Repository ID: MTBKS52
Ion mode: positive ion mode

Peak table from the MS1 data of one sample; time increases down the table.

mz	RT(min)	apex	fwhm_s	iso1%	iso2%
601.111	3.87	2.9e1	3	-	-
592.117	3.88	3.4e1	2	74	-
330.553	3.88	1.7e1	2	-	-
379.163	3.89	1.9e1	2	-	-
725.089	3.89	1.8e1	4	-	-
757.204	3.90	5.0e1	4	-	-
273.188	3.90	2.4e1	3	-	-
169.057	3.90	2.1e1	2	-	-
524.167	3.92	5.2e1	2	-	-
627.166	3.92	4.8e1	4	-	-
649.128	3.92	3.4e1	4	-	-
773.222	3.92	1.8e1	5	-	-
442.135	3.92	1.6e1	3	-	-
625.160	3.93	2.7e1	3	-	-
662.078	3.93	2.3e1	2	-	-
633.151	3.94	4.8e1	3	-	-
787.220	3.96	6.3e1	3	-	-
177.058	3.96	1.9e1	4	-	-
186.962	3.97	3.0e1	9	-	-
788.208	3.97	1.7e1	5	-	-
640.284	3.97	3.8e1	4	-	-
111.022	3.98	3.2e1	7	-	-
593.158	3.98	1.9e1	7	-	-
635.302	3.98	1.8e1	4	-	-
115.968	3.99	1.5e1	8	-	-
355.073	4.01	4.6e1	4	-	-
191.148	4.02	6.5e1	2	-	-
406.204	4.02	3.0e1	3	-	-
141.966	4.02	2.7e1	5	-	-
263.140	4.02	2.2e1	5	-	-
173.139	4.03	2.1e1	4	-	-
587.141	4.04	5.3e1	5	-	-
619.084	4.04	5.3e1	3	-	-
416.240	4.04	4.2e1	4	-	-
330.557	4.04	2.5e1	3	-	-
1746.389	4.05	5.2e1	2	-	-
665.095	4.05	5.2e1	3	37	-
593.126	4.05	4.1e1	2	-	-
567.653	4.05	4.0e1	4	-	-
569.323	4.05	2.7e1	4	-	-
1153.288	4.05	2.6e1	2	-	-
565.392	4.06	4.5e1	3	-	-
445.117	4.06	4.2e1	2	-	-
452.235	4.06	4.2e1	3	-	-
1151.295	4.06	3.4e1	3	-	-
463.219	4.06	1.8e1	8	-	-
478.565	4.07	2.4e1	4	-	-
1297.214	4.08	4.3e1	3	-	-
293.073	4.08	4.6e1	4	-	-
436.021	4.08	4.1e1	3	-	-
587.131	4.08	2.6e1	3	-	-
787.238	4.09	6.5e1	4	-	-
481.984	4.09	1.8e1	4	-	-
676.038	4.10	1.6e1	3	-	-
322.183	4.11	5.2e1	3	-	-
225.152	4.12	2.0e1	3	-	-
757.217	4.13	6.2e1	3	-	-
130.970	4.14	4.1e1	6	-	-
691.991	4.14	2.9e1	3	-	-
587.147	4.14	5.1e1	5	-	-
775.213	4.14	2.7e1	3	-	-
1184.240	4.15	3.7e1	4	-	-
957.155	4.15	3.5e1	5	-	-
330.557	4.15	2.9e1	5	-	-
691.643	4.15	2.7e1	4	-	-
141.056	4.15	2.2e1	3	-	-
592.117	4.16	6.1e1	3	-	-
610.276	4.16	6.0e1	3	-	-
619.079	4.16	5.6e1	4	-	-
664.077	4.16	5.0e1	5	43	-
591.620	4.16	2.8e1	2	-	-
900.638	4.16	1.6e1	3	-	-
1130.317	4.17	6.0e1	3	-	-
199.067	4.18	2.1e1	3	-	-
551.146	4.19	3.2e1	3	-	-
389.181	4.19	1.5e1	3	-	-
159.103	4.20	4.3e1	3	-	-
179.054	4.20	1.6e1	5	-	-
177.061	4.21	2.9e1	5	-	-
603.121	4.21	1.6e1	3	-	-
607.130	4.21	1.5e1	5	53	-
655.190	4.22	2.8e1	3	-	-
757.220	4.23	4.9e1	6	-	-
634.242	4.23	4.6e1	3	-	-
592.262	4.24	2.0e1	3	-	-
450.127	4.27	1.7e1	3	-	-
1245.256	4.28	4.9e1	3	-	-
1189.341	4.29	3.9e1	3	-	-
648.580	4.29	2.3e1	5	-	-
738.081	4.29	1.9e1	2	-	-
633.131	4.30	4.1e1	5	-	-
529.047	4.30	3.2e1	4	-	-
619.142	4.30	2.3e1	4	-	-
577.170	4.31	3.8e1	3	-	-
279.177	4.32	5.2e1	5	-	-
111.990	4.32	1.5e1	11	-	-
612.178	4.33	2.2e1	3	-	-
115.966	4.34	1.5e1	7	-	-
737.163	4.36	2.4e1	3	-	-
609.302	4.36	2.2e1	3	-	-
